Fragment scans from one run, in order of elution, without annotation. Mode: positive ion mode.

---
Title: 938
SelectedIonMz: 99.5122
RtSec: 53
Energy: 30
mz_array: [71.0492, 72.0444, 72.0809, 78.9989, 80.9733, 88.0043]
intensity_array: [669, 664, 391, 546, 999, 986]

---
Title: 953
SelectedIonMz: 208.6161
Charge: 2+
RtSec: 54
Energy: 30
mz_array: [60.0444, 70.0651, 84.0806, 117.0658, 125.0709, 136.5894, 145.0607, 175.1189, 272.1715, 329.1936]
intensity_array: [999, 258, 110, 320, 90, 222, 102, 432, 306, 294]

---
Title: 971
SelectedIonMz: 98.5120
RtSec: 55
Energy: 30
mz_array: [56.9648, 71.0491, 77.9988, 80.9736, 87.0039]
intensity_array: [258, 531, 825, 367, 999]

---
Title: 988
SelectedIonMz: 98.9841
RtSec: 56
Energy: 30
mz_array: [43.0178, 69.0334, 71.0491, 77.9989, 78.9989, 80.9737, 87.0041, 88.0043, 98.9841]
intensity_array: [8, 8, 15, 11, 6, 10, 7, 13, 999]

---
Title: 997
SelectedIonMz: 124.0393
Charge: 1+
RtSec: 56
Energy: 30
mz_array: [80.0494, 124.0392]
intensity_array: [7, 999]

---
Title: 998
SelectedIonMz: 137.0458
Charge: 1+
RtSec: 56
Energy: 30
mz_array: [137.0177, 137.0457, 137.0676, 137.0734, 137.1057]
intensity_array: [7, 999, 8, 7, 7]

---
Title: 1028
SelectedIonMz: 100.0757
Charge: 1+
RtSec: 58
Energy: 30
mz_array: [100.0397, 100.0756]
intensity_array: [13, 999]

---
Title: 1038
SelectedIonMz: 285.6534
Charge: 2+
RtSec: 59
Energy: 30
mz_array: [70.0652, 127.0865, 130.0499, 155.0815, 175.1193, 255.1448, 257.1427, 329.1931, 416.2252, 417.2285]
intensity_array: [999, 591, 123, 186, 79, 122, 83, 150, 636, 124]

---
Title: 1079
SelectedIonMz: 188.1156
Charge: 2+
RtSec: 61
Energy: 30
mz_array: [70.0652, 72.0808, 84.0808, 86.0965, 88.0393, 129.1022, 130.0863, 141.1022, 147.1128, 166.0863]
intensity_array: [313, 290, 770, 678, 420, 459, 999, 415, 833, 284]

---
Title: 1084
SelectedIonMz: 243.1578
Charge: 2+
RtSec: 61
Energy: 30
mz_array: [70.0652, 84.0808, 86.0965, 129.1022, 131.1180, 132.0655, 147.1129, 181.0975, 354.2139, 355.1971]
intensity_array: [237, 113, 999, 112, 98, 76, 142, 74, 109, 165]

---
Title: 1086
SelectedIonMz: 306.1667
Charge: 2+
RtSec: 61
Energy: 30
mz_array: [70.0652, 72.0808, 84.0444, 101.0710, 127.0866, 155.0815, 175.1190, 329.1933, 440.2250, 457.2522]
intensity_array: [999, 140, 123, 226, 812, 291, 170, 448, 305, 458]

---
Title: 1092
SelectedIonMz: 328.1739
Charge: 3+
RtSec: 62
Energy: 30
mz_array: [127.0865, 129.1022, 175.1191, 255.1449, 411.1982, 429.2094, 440.2253, 441.2293, 457.2529, 543.2908]
intensity_array: [365, 383, 515, 275, 242, 999, 960, 253, 355, 299]

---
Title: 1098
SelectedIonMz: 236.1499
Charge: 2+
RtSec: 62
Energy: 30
mz_array: [70.0651, 72.0808, 84.0444, 84.0808, 115.0866, 129.1022, 130.0498, 181.1334, 227.1026, 228.1705]
intensity_array: [935, 205, 390, 339, 126, 999, 398, 111, 165, 122]

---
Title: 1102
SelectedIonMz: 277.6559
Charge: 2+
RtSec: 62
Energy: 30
mz_array: [70.0651, 127.0865, 155.0814, 175.1188, 249.1453, 255.1452, 312.1664, 329.1932, 400.2303, 401.2330]
intensity_array: [999, 668, 253, 108, 124, 150, 72, 234, 720, 112]

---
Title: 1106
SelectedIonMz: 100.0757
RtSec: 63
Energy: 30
mz_array: [100.0398, 100.0756]
intensity_array: [10, 999]

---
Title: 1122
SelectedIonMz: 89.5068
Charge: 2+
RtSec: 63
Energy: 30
mz_array: [42.0338, 44.0495, 68.9935, 77.9988, 78.5000, 82.9965, 87.0041, 89.5068, 113.9637, 131.9742]
intensity_array: [174, 654, 100, 999, 51, 112, 727, 80, 541, 54]

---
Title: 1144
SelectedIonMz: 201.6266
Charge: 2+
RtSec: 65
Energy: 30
mz_array: [70.0651, 72.0808, 86.0965, 102.0913, 143.1179, 155.0816, 173.1289, 175.1190, 183.0765, 232.1405]
intensity_array: [229, 398, 999, 284, 568, 496, 332, 288, 526, 614]

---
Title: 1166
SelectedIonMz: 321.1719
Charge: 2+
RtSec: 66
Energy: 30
mz_array: [70.0651, 117.0659, 127.0866, 141.1022, 145.0607, 249.1451, 329.1931, 400.2303, 401.2327, 497.2833]
intensity_array: [999, 174, 160, 133, 134, 426, 355, 781, 131, 205]

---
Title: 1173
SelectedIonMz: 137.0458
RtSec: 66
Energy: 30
mz_array: [121.0648, 137.0457]
intensity_array: [34, 999]

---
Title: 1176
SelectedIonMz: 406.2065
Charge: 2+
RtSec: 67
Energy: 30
mz_array: [86.0600, 137.0458, 187.1077, 197.1032, 357.1796, 427.2410, 455.2364, 597.3107, 625.3051, 626.3087]
intensity_array: [174, 999, 979, 138, 144, 387, 297, 431, 690, 181]

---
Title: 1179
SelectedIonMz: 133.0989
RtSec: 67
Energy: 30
mz_array: [69.0699, 70.0732, 86.0965, 87.0997]
intensity_array: [16, 31, 371, 999]

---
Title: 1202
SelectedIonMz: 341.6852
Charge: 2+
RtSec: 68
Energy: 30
mz_array: [101.0709, 115.0866, 127.0866, 155.0813, 226.1186, 277.6558, 329.1932, 440.2255, 457.2519, 554.3046]
intensity_array: [429, 263, 405, 243, 252, 776, 976, 410, 999, 362]

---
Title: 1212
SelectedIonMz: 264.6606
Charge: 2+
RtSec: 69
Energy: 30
mz_array: [70.0652, 72.0808, 84.0809, 129.1023, 147.1128, 157.0973, 226.1551, 244.1656, 301.1871, 372.2243]
intensity_array: [191, 443, 72, 999, 76, 122, 80, 271, 227, 283]

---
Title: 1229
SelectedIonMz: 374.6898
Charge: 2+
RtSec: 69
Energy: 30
mz_array: [84.0808, 86.0964, 129.1023, 147.1129, 187.1444, 231.0973, 258.1446, 276.1554, 387.1868, 635.2886]
intensity_array: [156, 999, 273, 193, 95, 126, 138, 103, 115, 185]

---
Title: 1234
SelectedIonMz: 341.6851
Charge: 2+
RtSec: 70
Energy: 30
mz_array: [101.0710, 127.0867, 129.0659, 277.6558, 278.1492, 329.1934, 440.2257, 457.2516, 458.2408, 554.3047]
intensity_array: [490, 428, 287, 583, 492, 999, 474, 811, 461, 296]

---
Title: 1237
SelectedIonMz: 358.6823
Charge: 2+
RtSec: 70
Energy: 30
mz_array: [84.0809, 86.0601, 101.0709, 118.0863, 129.0660, 129.1024, 186.1236, 271.6504, 294.6531, 475.2503]
intensity_array: [212, 729, 999, 221, 334, 706, 269, 239, 724, 243]

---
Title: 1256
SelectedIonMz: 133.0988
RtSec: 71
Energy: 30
mz_array: [86.0964, 87.0997]
intensity_array: [387, 999]

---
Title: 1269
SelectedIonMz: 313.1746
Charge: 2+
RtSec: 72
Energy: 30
mz_array: [70.0651, 127.0866, 129.0658, 141.1024, 155.0815, 249.1451, 329.1932, 400.2304, 401.2328, 497.2843]
intensity_array: [999, 196, 107, 142, 129, 451, 350, 885, 144, 140]

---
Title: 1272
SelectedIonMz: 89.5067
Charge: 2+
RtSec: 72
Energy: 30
mz_array: [42.0338, 44.0495, 68.9934, 77.9988, 87.0040, 87.5051, 89.5067, 98.5119, 113.9636, 131.9742]
intensity_array: [98, 419, 44, 933, 999, 48, 62, 72, 329, 90]

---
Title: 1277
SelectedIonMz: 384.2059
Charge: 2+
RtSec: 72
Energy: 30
mz_array: [86.0600, 101.0709, 129.0658, 143.0815, 171.0764, 320.1768, 396.1881, 469.2769, 526.2987, 639.3465]
intensity_array: [880, 750, 292, 274, 298, 999, 263, 457, 599, 449]

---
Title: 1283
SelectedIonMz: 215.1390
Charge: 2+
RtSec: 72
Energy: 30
mz_array: [70.0652, 72.0808, 86.0964, 129.1020, 169.1333, 175.1186, 187.1075, 215.1389, 329.1936]
intensity_array: [999, 84, 38, 15, 31, 13, 22, 372, 18]

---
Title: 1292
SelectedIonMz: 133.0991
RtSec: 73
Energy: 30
mz_array: [86.0964, 87.0997]
intensity_array: [352, 999]

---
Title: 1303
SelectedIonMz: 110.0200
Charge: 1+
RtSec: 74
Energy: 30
mz_array: [42.0338, 68.9934, 77.9987, 78.9989, 82.9965, 87.0040, 88.0042, 90.0083, 96.0093, 110.0199]
intensity_array: [124, 57, 999, 22, 31, 896, 55, 28, 17, 21]

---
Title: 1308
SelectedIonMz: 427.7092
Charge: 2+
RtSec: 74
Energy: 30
mz_array: [141.0659, 159.0763, 187.0715, 277.6557, 329.1930, 457.2515, 554.3048, 611.3253, 668.3474, 669.3496]
intensity_array: [392, 586, 430, 440, 635, 238, 409, 340, 999, 295]

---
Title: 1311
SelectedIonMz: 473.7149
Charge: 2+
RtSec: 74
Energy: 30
mz_array: [127.0865, 155.0813, 187.1076, 244.1292, 602.2525, 716.2993, 732.3251, 742.3127, 760.3219, 761.3237]
intensity_array: [136, 206, 999, 177, 123, 118, 227, 102, 523, 158]

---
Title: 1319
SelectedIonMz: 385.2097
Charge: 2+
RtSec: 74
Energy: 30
mz_array: [86.0600, 101.0709, 129.0658, 171.0762, 320.6782, 469.2765, 470.2802, 526.2984, 527.3022, 640.3486]
intensity_array: [898, 822, 345, 314, 999, 319, 420, 391, 573, 426]

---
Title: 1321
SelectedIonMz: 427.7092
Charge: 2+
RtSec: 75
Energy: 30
mz_array: [141.0658, 159.0763, 187.0714, 277.6558, 329.1931, 457.2517, 554.3039, 611.3260, 668.3477, 669.3500]
intensity_array: [445, 657, 483, 455, 566, 221, 446, 270, 999, 339]

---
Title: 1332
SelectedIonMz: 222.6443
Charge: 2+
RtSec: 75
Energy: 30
mz_array: [60.0444, 70.0651, 84.0808, 86.0963, 129.1023, 130.0859, 147.1126, 179.1283, 183.1490, 260.1970]
intensity_array: [999, 814, 233, 303, 346, 203, 454, 594, 458, 252]

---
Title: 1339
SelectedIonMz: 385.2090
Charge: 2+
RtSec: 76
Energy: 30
mz_array: [86.0601, 101.0709, 244.1649, 301.1866, 320.6779, 469.2764, 470.2800, 526.2985, 527.3007, 640.3480]
intensity_array: [898, 816, 338, 417, 999, 452, 397, 765, 591, 427]

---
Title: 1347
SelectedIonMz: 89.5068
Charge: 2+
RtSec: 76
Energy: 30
mz_array: [42.0339, 44.0495, 68.9934, 77.9988, 78.5002, 82.9965, 87.0040, 89.5065, 113.9636, 131.9742]
intensity_array: [165, 331, 104, 999, 57, 109, 828, 66, 557, 87]

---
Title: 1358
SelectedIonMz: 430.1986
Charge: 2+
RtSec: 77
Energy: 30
mz_array: [127.0865, 155.0814, 187.1075, 244.1285, 616.2699, 629.2670, 645.2930, 655.2828, 673.2903, 674.2902]
intensity_array: [227, 297, 999, 241, 137, 102, 276, 133, 630, 164]

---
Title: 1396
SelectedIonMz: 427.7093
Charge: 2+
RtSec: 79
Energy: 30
mz_array: [102.0550, 141.0658, 159.0763, 187.0713, 277.6555, 329.1932, 457.2517, 554.3049, 668.3477, 669.3480]
intensity_array: [232, 539, 737, 417, 441, 539, 198, 417, 999, 354]

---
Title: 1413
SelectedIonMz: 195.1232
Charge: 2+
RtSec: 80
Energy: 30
mz_array: [69.0699, 70.0652, 84.0443, 84.0807, 86.0964, 89.0597, 98.0600, 125.0709, 129.1022, 167.1178]
intensity_array: [157, 198, 119, 510, 872, 196, 205, 592, 781, 999]

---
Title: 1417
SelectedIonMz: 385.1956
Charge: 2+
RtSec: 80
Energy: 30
mz_array: [127.0502, 159.0765, 173.0556, 235.1416, 244.1655, 301.1873, 469.2778, 526.2982, 527.3005, 597.3358]
intensity_array: [275, 233, 548, 154, 310, 410, 408, 999, 228, 376]

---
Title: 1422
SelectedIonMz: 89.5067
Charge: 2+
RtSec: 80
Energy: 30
mz_array: [42.0338, 44.0495, 68.9934, 77.9987, 82.9966, 87.0040, 89.5069, 98.5118, 113.9636, 131.9742]
intensity_array: [169, 228, 92, 999, 124, 690, 67, 51, 601, 74]

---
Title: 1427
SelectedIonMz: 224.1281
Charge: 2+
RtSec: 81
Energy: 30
mz_array: [58.0651, 60.0807, 84.0808, 86.0964, 93.0699, 121.0647, 129.1026, 165.0545, 200.9724, 224.1279]
intensity_array: [66, 46, 38, 51, 63, 100, 46, 337, 33, 999]

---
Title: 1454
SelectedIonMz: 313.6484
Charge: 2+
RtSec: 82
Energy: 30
mz_array: [70.0652, 72.0808, 84.0444, 86.0964, 110.0713, 129.1024, 130.0498, 147.0762, 195.0874, 226.6165]
intensity_array: [774, 652, 776, 549, 414, 274, 999, 413, 681, 289]

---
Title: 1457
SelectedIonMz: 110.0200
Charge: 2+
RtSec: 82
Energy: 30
mz_array: [68.9934, 77.9987, 78.5003, 87.0040, 87.5051, 88.0042, 89.5067, 98.5119, 113.9636, 131.9741]
intensity_array: [74, 999, 46, 801, 45, 46, 415, 258, 348, 88]

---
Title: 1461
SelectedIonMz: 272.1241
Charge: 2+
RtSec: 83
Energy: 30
mz_array: [70.0651, 86.0599, 90.0549, 102.0549, 141.0659, 143.0815, 159.0763, 171.0763, 187.0728, 187.1074]
intensity_array: [999, 141, 118, 147, 203, 93, 247, 327, 93, 287]

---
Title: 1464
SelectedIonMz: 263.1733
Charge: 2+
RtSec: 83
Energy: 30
mz_array: [70.0652, 84.0808, 86.0964, 120.0808, 129.1022, 147.1125, 157.1335, 226.1559, 244.1655, 341.2184]
intensity_array: [477, 92, 999, 110, 130, 105, 790, 104, 564, 411]

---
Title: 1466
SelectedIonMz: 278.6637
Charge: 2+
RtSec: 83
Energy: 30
mz_array: [70.0652, 72.0808, 101.0709, 129.0659, 175.1191, 255.1453, 272.1719, 312.1671, 329.1933, 428.2617]
intensity_array: [199, 999, 587, 197, 192, 123, 111, 107, 656, 396]

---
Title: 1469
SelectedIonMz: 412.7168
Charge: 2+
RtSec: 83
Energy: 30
mz_array: [101.0710, 129.1024, 171.0764, 187.1079, 263.6528, 348.6872, 396.1881, 526.2989, 583.3201, 696.3680]
intensity_array: [999, 679, 663, 494, 661, 909, 552, 619, 641, 522]

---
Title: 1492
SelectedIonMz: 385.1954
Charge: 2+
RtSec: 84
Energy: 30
mz_array: [86.0602, 101.0709, 127.0503, 173.0555, 244.1644, 301.1871, 469.2764, 526.2985, 527.3010, 597.3361]
intensity_array: [362, 556, 385, 606, 425, 492, 565, 999, 415, 394]

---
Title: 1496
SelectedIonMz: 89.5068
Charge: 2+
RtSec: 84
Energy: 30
mz_array: [42.0338, 44.0495, 68.9934, 77.9987, 82.9966, 87.0040, 89.5068, 98.5121, 113.9637, 131.9743]
intensity_array: [175, 184, 82, 999, 137, 742, 63, 37, 575, 67]

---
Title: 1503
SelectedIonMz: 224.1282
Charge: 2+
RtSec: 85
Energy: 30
mz_array: [58.0652, 60.0809, 84.0808, 86.0965, 93.0699, 121.0648, 129.1023, 165.0546, 178.0723, 224.1280]
intensity_array: [83, 43, 53, 87, 77, 87, 80, 379, 147, 999]

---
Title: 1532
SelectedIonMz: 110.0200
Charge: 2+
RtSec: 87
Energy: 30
mz_array: [68.9934, 77.9987, 78.5003, 87.0040, 87.5054, 88.0042, 89.5067, 98.5119, 113.9636, 131.9741]
intensity_array: [59, 999, 46, 844, 45, 49, 422, 271, 316, 88]

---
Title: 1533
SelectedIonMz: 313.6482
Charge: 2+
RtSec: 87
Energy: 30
mz_array: [70.0652, 72.0808, 106.0499, 110.0713, 118.0863, 129.1021, 181.0974, 195.0889, 209.0917, 267.0063]
intensity_array: [355, 999, 189, 170, 310, 235, 157, 263, 156, 188]

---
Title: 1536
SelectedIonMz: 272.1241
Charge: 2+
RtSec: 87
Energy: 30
mz_array: [70.0652, 72.0808, 86.0964, 90.0549, 102.0551, 141.0660, 159.0765, 171.0764, 187.1073, 226.1185]
intensity_array: [999, 269, 148, 140, 140, 199, 232, 322, 282, 355]

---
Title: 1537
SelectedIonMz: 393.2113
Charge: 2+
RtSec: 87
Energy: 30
mz_array: [86.0600, 99.0552, 117.0658, 145.0608, 242.1131, 301.1862, 321.1842, 321.6859, 528.3146, 641.3622]
intensity_array: [912, 358, 540, 320, 267, 433, 999, 246, 582, 486]

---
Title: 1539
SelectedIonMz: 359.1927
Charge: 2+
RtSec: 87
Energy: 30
mz_array: [86.0600, 86.0965, 129.1022, 147.0761, 155.0813, 203.1026, 242.1138, 246.1085, 260.1243, 359.1909]
intensity_array: [108, 132, 74, 76, 208, 999, 127, 633, 372, 92]

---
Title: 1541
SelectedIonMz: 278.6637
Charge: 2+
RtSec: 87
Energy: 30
mz_array: [70.0652, 72.0808, 101.0709, 129.0658, 175.1189, 255.1446, 272.1717, 312.1657, 329.1931, 428.2614]
intensity_array: [95, 999, 591, 202, 209, 111, 104, 130, 633, 373]

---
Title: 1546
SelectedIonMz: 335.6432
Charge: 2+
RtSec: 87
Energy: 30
mz_array: [76.0393, 86.0964, 88.0393, 110.0713, 145.0607, 167.0929, 178.0612, 191.0662, 195.0876, 367.1357]
intensity_array: [574, 438, 296, 451, 882, 275, 292, 999, 709, 275]

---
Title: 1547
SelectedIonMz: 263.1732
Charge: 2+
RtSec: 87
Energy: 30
mz_array: [70.0652, 84.0808, 86.0964, 129.1023, 147.1128, 157.1335, 171.1117, 226.1551, 244.1655, 341.2181]
intensity_array: [450, 94, 999, 119, 153, 741, 76, 99, 574, 432]

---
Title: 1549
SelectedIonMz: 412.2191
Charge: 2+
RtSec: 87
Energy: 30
mz_array: [101.0709, 129.1023, 155.0815, 169.0972, 187.1077, 226.1186, 244.1292, 348.6872, 412.2207, 526.2977]
intensity_array: [449, 358, 691, 362, 984, 450, 999, 375, 365, 366]

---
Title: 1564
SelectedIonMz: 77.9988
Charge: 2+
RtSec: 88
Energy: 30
mz_array: [70.4548, 87.0036, 96.9924, 113.9640]
intensity_array: [602, 945, 562, 999]

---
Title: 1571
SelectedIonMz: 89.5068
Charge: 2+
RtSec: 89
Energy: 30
mz_array: [42.0338, 44.0494, 68.9936, 77.9988, 78.5003, 82.9966, 87.0040, 89.5068, 113.9637, 131.9739]
intensity_array: [188, 143, 119, 999, 49, 144, 759, 57, 582, 70]

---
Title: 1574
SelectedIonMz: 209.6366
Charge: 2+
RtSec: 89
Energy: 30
mz_array: [60.0444, 70.0652, 74.0600, 84.0444, 84.0808, 86.0964, 129.1023, 156.0775, 181.0969, 186.1239]
intensity_array: [145, 200, 409, 144, 420, 999, 999, 171, 995, 452]

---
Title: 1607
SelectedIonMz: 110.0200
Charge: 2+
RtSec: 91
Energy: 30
mz_array: [68.9934, 77.9987, 78.5003, 87.0040, 87.5054, 88.0042, 89.5067, 98.5119, 113.9636, 131.9741]
intensity_array: [74, 999, 46, 823, 44, 51, 421, 281, 355, 88]

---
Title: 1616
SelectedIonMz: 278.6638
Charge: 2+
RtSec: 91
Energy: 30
mz_array: [70.0651, 72.0808, 101.0709, 129.0659, 175.1190, 255.1454, 272.1710, 312.1657, 329.1931, 428.2616]
intensity_array: [200, 999, 478, 180, 216, 102, 100, 137, 617, 332]

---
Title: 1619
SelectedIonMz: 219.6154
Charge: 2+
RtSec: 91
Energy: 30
mz_array: [74.0601, 84.0808, 86.0965, 120.0807, 121.0841, 129.1021, 130.5918, 166.0859, 176.0921, 228.1229]
intensity_array: [88, 248, 91, 999, 61, 45, 69, 75, 65, 306]

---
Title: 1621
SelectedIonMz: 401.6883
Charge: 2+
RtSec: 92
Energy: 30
mz_array: [155.0816, 187.1076, 244.1292, 317.1129, 458.1994, 572.2411, 588.2724, 598.2600, 616.2684, 617.2704]
intensity_array: [172, 999, 230, 468, 155, 208, 163, 161, 999, 246]

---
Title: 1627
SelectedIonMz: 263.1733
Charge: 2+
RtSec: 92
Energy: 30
mz_array: [70.0652, 84.0808, 86.0965, 129.1021, 130.0861, 147.1133, 157.1336, 226.1549, 244.1658, 341.2178]
intensity_array: [391, 101, 999, 151, 94, 166, 798, 88, 609, 400]

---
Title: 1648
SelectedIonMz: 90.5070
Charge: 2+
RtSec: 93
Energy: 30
mz_array: [42.0338, 44.0495, 77.9987, 78.5003, 78.9989, 87.0041, 87.5054, 88.0042, 113.9636, 115.9640]
intensity_array: [93, 999, 221, 359, 264, 246, 444, 569, 145, 99]

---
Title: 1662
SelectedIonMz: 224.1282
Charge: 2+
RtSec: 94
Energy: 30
mz_array: [58.0651, 60.0808, 84.0443, 84.0810, 86.0964, 93.0699, 121.0648, 129.1024, 165.0546, 224.1280]
intensity_array: [63, 40, 50, 35, 89, 56, 93, 70, 341, 999]

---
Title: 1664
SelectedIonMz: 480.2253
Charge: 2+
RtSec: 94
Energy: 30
mz_array: [101.0709, 129.0659, 129.1024, 145.0611, 173.0555, 294.6536, 299.1715, 414.1989, 570.2881, 588.2997]
intensity_array: [621, 410, 715, 302, 617, 450, 691, 314, 267, 999]

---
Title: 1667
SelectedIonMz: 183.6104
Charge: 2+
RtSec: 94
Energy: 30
mz_array: [69.0699, 70.0652, 86.0964, 97.9688, 110.0713, 113.9637, 116.0705, 141.9585, 235.1187, 253.1297]
intensity_array: [148, 186, 999, 521, 514, 294, 219, 484, 473, 205]

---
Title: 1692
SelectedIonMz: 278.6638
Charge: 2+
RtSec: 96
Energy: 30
mz_array: [70.0651, 72.0808, 86.0964, 101.0710, 129.0657, 166.0531, 175.1189, 215.1392, 329.1930, 428.2622]
intensity_array: [324, 999, 301, 554, 192, 495, 202, 177, 573, 356]

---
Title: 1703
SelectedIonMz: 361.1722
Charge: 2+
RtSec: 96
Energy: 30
mz_array: [86.0963, 129.1021, 133.0609, 143.1180, 173.0555, 175.1199, 191.0661, 197.0918, 201.1231, 244.0928]
intensity_array: [511, 389, 431, 670, 501, 262, 999, 293, 723, 331]

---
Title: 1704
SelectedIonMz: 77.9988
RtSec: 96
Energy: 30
mz_array: [48.3367, 55.9241, 77.9987]
intensity_array: [455, 475, 999]

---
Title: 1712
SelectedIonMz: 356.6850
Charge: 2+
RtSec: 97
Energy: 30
mz_array: [129.1022, 155.0813, 159.0763, 187.0716, 235.1422, 244.1652, 301.1869, 372.2229, 469.2765, 526.2986]
intensity_array: [199, 166, 999, 290, 160, 264, 309, 164, 190, 711]

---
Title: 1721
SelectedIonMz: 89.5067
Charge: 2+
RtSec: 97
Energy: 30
mz_array: [42.0338, 44.0495, 68.9935, 77.9988, 82.9966, 87.0040, 89.5067, 98.5120, 113.9637, 131.9742]
intensity_array: [160, 112, 91, 999, 115, 645, 65, 41, 533, 59]

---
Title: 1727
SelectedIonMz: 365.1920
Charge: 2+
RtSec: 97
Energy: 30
mz_array: [86.0598, 86.0964, 129.1024, 168.0659, 203.1385, 251.1501, 281.1495, 311.1596, 329.1707, 347.1828]
intensity_array: [102, 176, 96, 98, 144, 115, 999, 161, 404, 96]

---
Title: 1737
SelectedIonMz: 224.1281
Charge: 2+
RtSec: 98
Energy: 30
mz_array: [58.0652, 60.0810, 84.0807, 86.0964, 93.0698, 121.0649, 129.1023, 156.9825, 165.0546, 224.1280]
intensity_array: [67, 45, 42, 75, 63, 93, 57, 29, 331, 999]

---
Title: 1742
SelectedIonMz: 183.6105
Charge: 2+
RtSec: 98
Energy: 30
mz_array: [69.0699, 70.0652, 86.0964, 97.9688, 110.0713, 113.9637, 116.0705, 141.9586, 235.1190, 253.1291]
intensity_array: [132, 182, 999, 331, 554, 157, 227, 278, 479, 183]

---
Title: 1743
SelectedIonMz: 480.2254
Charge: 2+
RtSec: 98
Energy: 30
mz_array: [101.0709, 129.0659, 129.1021, 145.0609, 173.0555, 199.0711, 294.6526, 299.1713, 414.1994, 588.2990]
intensity_array: [614, 406, 543, 272, 567, 245, 413, 708, 237, 999]

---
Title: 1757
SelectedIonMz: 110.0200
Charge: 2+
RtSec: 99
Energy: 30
mz_array: [68.9934, 77.9988, 78.5001, 87.0040, 87.5054, 88.0043, 89.5067, 98.5120, 113.9636, 131.9742]
intensity_array: [67, 999, 45, 761, 43, 38, 405, 230, 327, 82]

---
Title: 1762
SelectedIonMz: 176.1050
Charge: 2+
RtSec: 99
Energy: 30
mz_array: [76.0395, 84.0808, 86.0963, 101.1072, 114.9712, 120.0808, 121.0840, 129.1023, 166.0861, 277.1552]
intensity_array: [94, 650, 54, 56, 77, 957, 61, 999, 118, 58]

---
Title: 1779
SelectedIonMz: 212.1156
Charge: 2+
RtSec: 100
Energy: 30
mz_array: [84.0808, 120.0807, 126.9840, 129.1023, 136.0756, 144.9946, 147.1129, 168.0104, 195.0759, 276.1547]
intensity_array: [447, 999, 197, 294, 138, 455, 104, 373, 100, 126]

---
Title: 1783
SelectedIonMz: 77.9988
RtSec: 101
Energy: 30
mz_array: [42.8156, 45.3274, 48.0412, 49.0486, 50.4703, 51.6352, 57.5191, 62.4310, 70.8226, 77.9987]
intensity_array: [799, 733, 760, 834, 909, 691, 746, 764, 787, 999]

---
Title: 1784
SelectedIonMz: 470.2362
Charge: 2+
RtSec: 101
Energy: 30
mz_array: [147.0762, 361.6824, 427.2414, 455.2378, 597.3098, 625.3051, 626.3111, 765.4020, 766.4046, 793.4011]
intensity_array: [352, 259, 279, 325, 143, 999, 304, 304, 142, 148]

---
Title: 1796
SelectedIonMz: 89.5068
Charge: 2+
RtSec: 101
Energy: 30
mz_array: [42.0338, 44.0495, 68.9935, 77.9988, 82.9965, 87.0040, 87.5055, 89.5068, 113.9636, 131.9740]
intensity_array: [169, 79, 95, 999, 144, 718, 44, 65, 568, 74]

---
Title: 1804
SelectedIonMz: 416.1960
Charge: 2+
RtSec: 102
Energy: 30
mz_array: [129.1023, 145.0608, 173.0556, 186.1238, 199.0710, 260.1228, 294.6530, 299.1716, 414.1959, 588.2999]
intensity_array: [546, 297, 999, 228, 198, 148, 460, 356, 171, 297]

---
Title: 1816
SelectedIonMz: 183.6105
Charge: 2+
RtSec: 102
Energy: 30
mz_array: [69.0699, 70.0651, 86.0964, 97.9687, 110.0712, 116.0705, 141.9585, 156.0767, 235.1189, 253.1294]
intensity_array: [135, 184, 999, 213, 539, 229, 212, 119, 488, 191]

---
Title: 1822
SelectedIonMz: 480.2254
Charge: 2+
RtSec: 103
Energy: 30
mz_array: [101.0709, 129.0658, 129.1022, 145.0608, 173.0555, 294.6534, 299.1710, 570.2863, 588.2986, 589.3020]
intensity_array: [738, 434, 599, 259, 533, 418, 779, 233, 999, 248]

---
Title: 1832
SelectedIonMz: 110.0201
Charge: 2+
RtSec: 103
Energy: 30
mz_array: [68.9935, 77.9988, 78.5003, 87.0040, 87.5054, 88.0043, 89.5067, 98.5120, 113.9636, 131.9742]
intensity_array: [75, 999, 51, 808, 45, 42, 396, 255, 344, 85]

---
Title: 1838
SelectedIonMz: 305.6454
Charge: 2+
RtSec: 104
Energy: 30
mz_array: [70.0651, 86.0601, 127.0865, 155.0812, 171.0761, 173.1281, 189.0868, 268.1288, 286.1383, 325.1511]
intensity_array: [999, 699, 358, 252, 119, 188, 479, 129, 123, 357]

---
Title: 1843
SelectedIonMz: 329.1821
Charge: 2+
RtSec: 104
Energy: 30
mz_array: [70.0652, 72.0808, 86.0964, 127.0865, 155.0814, 175.1219, 216.0978, 226.1547, 254.1494, 272.1621]
intensity_array: [221, 224, 119, 513, 999, 64, 261, 149, 123, 72]

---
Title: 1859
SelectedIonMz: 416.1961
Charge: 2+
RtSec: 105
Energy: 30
mz_array: [129.1023, 145.0607, 173.0556, 186.1235, 199.0712, 216.0981, 294.6531, 299.1714, 414.1993, 588.2994]
intensity_array: [587, 302, 999, 197, 207, 108, 387, 280, 174, 283]

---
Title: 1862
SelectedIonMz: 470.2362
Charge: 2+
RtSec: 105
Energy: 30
mz_array: [147.0764, 197.1036, 313.1569, 361.6829, 427.2415, 455.2359, 625.3049, 626.3080, 765.4010, 793.3932]
intensity_array: [371, 150, 147, 307, 253, 326, 999, 251, 352, 155]

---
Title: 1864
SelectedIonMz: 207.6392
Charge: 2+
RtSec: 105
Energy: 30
mz_array: [69.0701, 70.0652, 84.0807, 86.0965, 127.0867, 129.1019, 147.1131, 155.0813, 244.1654, 301.1865]
intensity_array: [117, 225, 125, 999, 257, 157, 108, 157, 86, 176]

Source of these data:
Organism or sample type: Lacticaseibacillus casei
Acquired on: Thermo Orbitrap Exploris 120
Sample: genotype: wild type; medium: MRS; time: 2 hours; method: positive ion mode, reversed phase; dose: 1.5 mM; material: bacterial cells; treatment: hydrogen peroxide oxidative stress
Title: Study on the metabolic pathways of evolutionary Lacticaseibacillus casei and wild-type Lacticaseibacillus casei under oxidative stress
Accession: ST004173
